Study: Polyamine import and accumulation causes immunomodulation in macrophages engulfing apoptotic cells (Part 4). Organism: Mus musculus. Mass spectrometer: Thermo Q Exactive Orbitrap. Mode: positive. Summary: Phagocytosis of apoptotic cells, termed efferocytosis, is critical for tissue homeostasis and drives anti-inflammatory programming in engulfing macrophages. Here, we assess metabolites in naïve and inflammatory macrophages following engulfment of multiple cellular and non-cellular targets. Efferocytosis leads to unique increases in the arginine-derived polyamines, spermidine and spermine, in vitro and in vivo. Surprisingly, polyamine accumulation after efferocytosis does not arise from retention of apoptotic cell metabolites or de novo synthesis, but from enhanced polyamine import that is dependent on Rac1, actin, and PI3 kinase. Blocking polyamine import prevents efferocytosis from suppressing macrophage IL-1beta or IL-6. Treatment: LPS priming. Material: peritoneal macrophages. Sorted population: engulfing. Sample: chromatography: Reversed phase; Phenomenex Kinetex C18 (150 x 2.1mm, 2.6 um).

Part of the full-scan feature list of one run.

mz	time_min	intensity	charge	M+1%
446.669	0.65	1.0e6	-	-
548.609	0.65	1.0e6	-	-
612.755	0.65	1.0e6	-	-
554.797	0.65	1.0e6	-	-
492.648	0.65	9.8e5	-	-
328.755	0.65	9.3e5	-	-
448.666	0.65	9.2e5	-	-
550.606	0.65	9.0e5	-	-
546.612	0.65	8.7e5	-	-
386.713	0.65	8.6e5	-	-
498.835	0.65	8.5e5	-	-
670.714	0.65	8.2e5	-	-
510.815	0.65	8.1e5	-	-
394.898	0.65	7.4e5	-	-
606.567	0.65	7.0e5	-	-
782.440	0.65	7.0e5	-	-
668.717	0.65	6.9e5	-	-
120.066	0.65	6.9e5	-	-
169.058	0.65	6.6e5	-	-
506.625	0.65	6.1e5	-	-
336.940	0.65	5.7e5	-	-
450.663	0.65	5.4e5	-	-
608.565	0.65	5.3e5	-	-
508.819	0.65	5.3e5	-	-
504.627	0.65	5.1e5	-	-
512.812	0.65	5.0e5	-	-
780.443	0.65	4.8e5	-	-
436.686	0.65	4.5e5	-	-
444.672	0.65	4.4e5	-	-
460.909	0.65	4.1e5	-	-
192.024	0.65	3.1e5	-	-
518.867	0.65	2.9e5	-	-
130.050	0.66	1.2e6	-	-
438.927	0.66	1.0e6	-	-
198.097	0.66	7.7e5	-	-
438.879	0.66	7.0e5	-	-
496.886	0.66	6.5e5	-	-
486.656	0.66	5.0e5	-	-
122.027	0.66	4.7e5	-	-
558.838	0.66	3.8e5	-	-
129.102	0.66	2.6e5	-	-
566.580	0.66	2.4e5	-	-
777.485	0.66	2.3e5	-	-
142.953	0.66	1.8e5	-	-
131.118	0.66	1.5e6	-	-
120.966	0.66	9.0e5	-	-
113.059	0.66	7.6e5	-	-
779.482	0.66	3.0e5	-	-
452.708	0.67	1.9e5	-	-
198.160	0.67	1.5e6	-	-
137.046	0.67	1.3e6	-	-
308.090	0.67	1.0e6	-	-
250.079	0.67	8.9e5	-	-
228.097	0.67	8.8e5	-	-
129.052	0.67	8.5e5	-	-
139.050	0.67	8.1e5	-	-
157.097	0.67	6.7e5	-	-
134.117	0.67	6.7e5	-	-
182.081	0.67	6.3e5	-	-
208.133	0.67	5.9e5	-	-
123.081	0.67	4.7e5	-	-
126.066	0.67	4.5e5	-	-
159.028	0.67	3.5e5	-	-
121.040	0.67	3.2e5	-	-
158.154	0.67	2.6e5	-	-
576.630	0.67	2.2e5	-	-
690.550	0.67	2.1e5	-	-
166.097	0.67	1.7e5	-	-
336.791	0.67	1.5e5	-	-
770.533	0.67	1.5e5	-	-
192.138	0.68	1.4e6	-	-
126.077	0.68	1.1e6	-	-
86.097	0.68	1.0e6	-	-
173.078	0.68	8.0e5	-	-
89.071	0.68	3.2e5	-	-
530.651	0.68	2.8e5	-	-
630.595	0.68	2.5e5	-	-
550.653	0.68	2.1e5	-	-
123.044	0.68	1.8e5	-	-
610.609	0.68	1.7e5	-	-
153.138	0.68	1.4e6	-	-
158.964	0.68	5.8e5	-	-
516.674	0.68	5.7e5	-	-
240.859	0.68	4.7e5	-	-
116.995	0.68	4.6e5	-	-
572.636	0.68	4.3e5	-	-
574.633	0.68	4.1e5	-	-
334.794	0.68	3.7e5	-	-
150.128	0.68	3.4e5	-	-
416.731	0.68	2.2e5	-	-
692.547	0.68	2.2e5	-	-
141.138	0.68	2.1e5	-	-
570.639	0.68	1.7e5	-	-
422.786	0.68	1.6e5	-	-
123.092	0.68	1.5e5	-	-
456.718	0.69	1.4e6	-	-
217.104	0.69	1.2e6	-	-
454.721	0.69	8.3e5	-	-
400.757	0.69	7.5e5	-	-
378.775	0.69	6.3e5	-	-
298.817	0.69	5.9e5	-	-
354.779	0.69	5.0e5	-	-
414.734	0.69	4.2e5	-	-
516.722	0.69	3.9e5	-	-
166.934	0.69	3.3e5	-	-
216.880	0.69	2.7e5	-	-
208.817	0.69	2.0e5	-	-
80.050	0.69	2.0e5	-	-
364.828	0.69	1.7e5	-	-
152.082	0.69	1.5e5	-	-
588.610	0.69	1.5e5	-	-
360.817	0.69	1.4e5	-	-
454.752	0.69	1.2e5	-	-
376.778	0.69	1.4e6	-	-
396.763	0.69	1.3e6	-	-
374.781	0.69	1.2e6	-	-
238.862	0.69	1.2e6	-	-
86.061	0.69	1.0e6	-	-
124.938	0.69	9.6e5	-	-
458.716	0.69	9.1e5	-	-
432.740	0.69	8.9e5	-	-
296.820	0.69	8.7e5	-	-
342.799	0.69	7.4e5	-	-
514.677	0.69	7.0e5	-	-
276.835	0.69	6.6e5	-	-
262.859	0.69	6.0e5	-	-
320.817	0.69	5.9e5	-	-
518.719	0.69	5.6e5	-	-
356.776	0.69	5.4e5	-	-
284.840	0.69	5.3e5	-	-
458.763	0.69	4.7e5	-	-
460.760	0.69	4.6e5	-	-
494.740	0.69	3.9e5	-	-
576.677	0.69	3.7e5	-	-
358.820	0.69	3.6e5	-	-
392.752	0.69	3.3e5	-	-
518.671	0.69	3.0e5	-	-
520.716	0.69	2.6e5	-	-
440.775	0.69	2.3e5	-	-
306.869	0.69	2.2e5	-	-
494.692	0.69	2.2e5	-	-
196.877	0.69	2.0e5	-	-
322.737	0.69	1.8e5	-	-
448.714	0.69	1.8e5	-	-
552.650	0.69	1.8e5	-	-
416.778	0.69	1.7e5	-	-
520.764	0.69	1.7e5	-	-
160.920	0.69	1.4e5	-	-
490.698	0.69	1.4e5	-	-
384.689	0.69	1.4e5	-	-
452.755	0.69	1.4e5	-	-
512.710	0.69	1.4e5	-	-
556.740	0.69	1.3e5	-	-
434.737	0.70	1.2e6	-	-
436.734	0.70	7.6e5	-	-
274.838	0.70	7.6e5	-	-
436.781	0.70	6.6e5	-	-
472.693	0.70	4.3e5	-	-
512.680	0.70	3.9e5	-	-
182.902	0.70	3.3e5	-	-
80.951	0.70	3.3e5	-	-
460.713	0.70	3.1e5	-	-
195.122	0.70	2.9e5	-	-
300.862	0.70	2.8e5	-	-
578.675	0.70	2.4e5	-	-
288.859	0.70	2.4e5	-	-
532.648	0.70	2.4e5	-	-
261.130	0.70	2.0e5	-	-
480.745	0.70	1.9e5	-	-
482.742	0.70	1.9e5	-	-
394.750	0.70	1.7e5	-	-
772.529	0.70	1.7e5	-	-
300.815	0.70	1.6e5	-	-
462.757	0.70	1.6e5	-	-
205.956	0.70	1.2e5	-	-
202.903	0.70	7.7e5	-	-
378.823	0.70	7.2e5	-	-
438.778	0.70	6.9e5	-	-
402.802	0.70	4.9e5	-	-
496.737	0.70	4.4e5	-	-
332.797	0.70	3.7e5	-	-
412.737	0.70	3.6e5	-	-
144.952	0.70	3.1e5	-	-
574.680	0.70	3.0e5	-	-
470.696	0.70	2.8e5	-	-
324.734	0.70	2.7e5	-	-
498.734	0.70	2.4e5	-	-
492.695	0.70	2.3e5	-	-
390.755	0.70	2.3e5	-	-
580.719	0.70	1.9e5	-	-
382.692	0.70	1.8e5	-	-
634.635	0.70	1.6e5	-	-
394.797	0.70	1.6e5	-	-
262.091	0.70	1.1e5	-	-
136.021	0.70	1.1e5	-	-
183.974	0.71	1.2e6	-	-
322.861	0.71	9.0e5	-	-
400.805	0.71	8.3e5	-	-
380.820	0.71	4.7e5	-	-
336.838	0.71	4.0e5	-	-
